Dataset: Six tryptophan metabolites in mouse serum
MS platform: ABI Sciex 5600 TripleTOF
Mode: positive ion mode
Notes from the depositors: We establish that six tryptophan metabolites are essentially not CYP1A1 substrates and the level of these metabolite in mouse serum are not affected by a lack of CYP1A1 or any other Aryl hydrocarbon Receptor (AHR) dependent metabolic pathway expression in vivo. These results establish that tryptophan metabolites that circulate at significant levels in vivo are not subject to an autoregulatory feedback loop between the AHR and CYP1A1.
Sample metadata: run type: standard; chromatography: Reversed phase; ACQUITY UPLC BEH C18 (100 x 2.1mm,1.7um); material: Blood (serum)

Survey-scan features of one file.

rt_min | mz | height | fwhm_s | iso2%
13.66 | 338.170 | 1.1e3 | 76 | -
13.66 | 476.308 | 1.1e3 | 21 | -
13.66 | 226.180 | 6.8e2 | 33 | -
13.70 | 859.603 | 1.5e3 | 67 | -
13.70 | 966.527 | 1.4e3 | 36 | -
13.70 | 651.445 | 1.3e3 | 14 | -
13.70 | 383.312 | 7.7e2 | 17 | -
13.74 | 718.429 | 1.5e3 | 17 | -
13.74 | 859.500 | 1.1e3 | 19 | -
13.74 | 98.961 | 8.8e2 | 219 | -
13.74 | 331.213 | 7.3e2 | 21 | -
13.78 | 872.538 | 1.4e3 | 24 | -
13.78 | 406.252 | 1.4e3 | 29 | -
13.78 | 788.599 | 1.4e3 | 40 | -
13.78 | 850.472 | 1.3e3 | 17 | -
13.78 | 297.244 | 1.2e3 | 48 | -
13.78 | 811.031 | 1.2e3 | 26 | -
13.78 | 708.415 | 1.2e3 | 19 | -
13.78 | 620.391 | 1.1e3 | 12 | -
13.78 | 802.044 | 1.0e3 | 43 | -
13.86 | 182.963 | 1.2e3 | 19 | -
13.86 | 432.279 | 1.1e3 | 17 | -
13.86 | 876.523 | 1.0e3 | 19 | -
13.86 | 827.546 | 9.0e2 | 26 | -
13.86 | 842.594 | 8.7e2 | 17 | -
13.90 | 803.050 | 1.5e3 | 50 | -
13.90 | 776.547 | 1.3e3 | 12 | -
13.90 | 852.544 | 1.1e3 | 19 | -
13.90 | 682.560 | 8.5e2 | 29 | -
13.94 | 781.059 | 1.4e3 | 29 | -
13.94 | 849.533 | 1.4e3 | 17 | -
13.94 | 783.637 | 1.3e3 | 33 | -
13.94 | 899.498 | 1.2e3 | 12 | -
13.94 | 797.551 | 1.1e3 | 17 | -
13.94 | 852.605 | 8.0e2 | 12 | -
13.98 | 849.564 | 1.3e3 | 40 | -
13.98 | 798.584 | 1.2e3 | 24 | -
13.98 | 892.588 | 1.2e3 | 33 | -
13.98 | 844.519 | 1.1e3 | 14 | -
13.98 | 404.783 | 8.3e2 | 50 | -
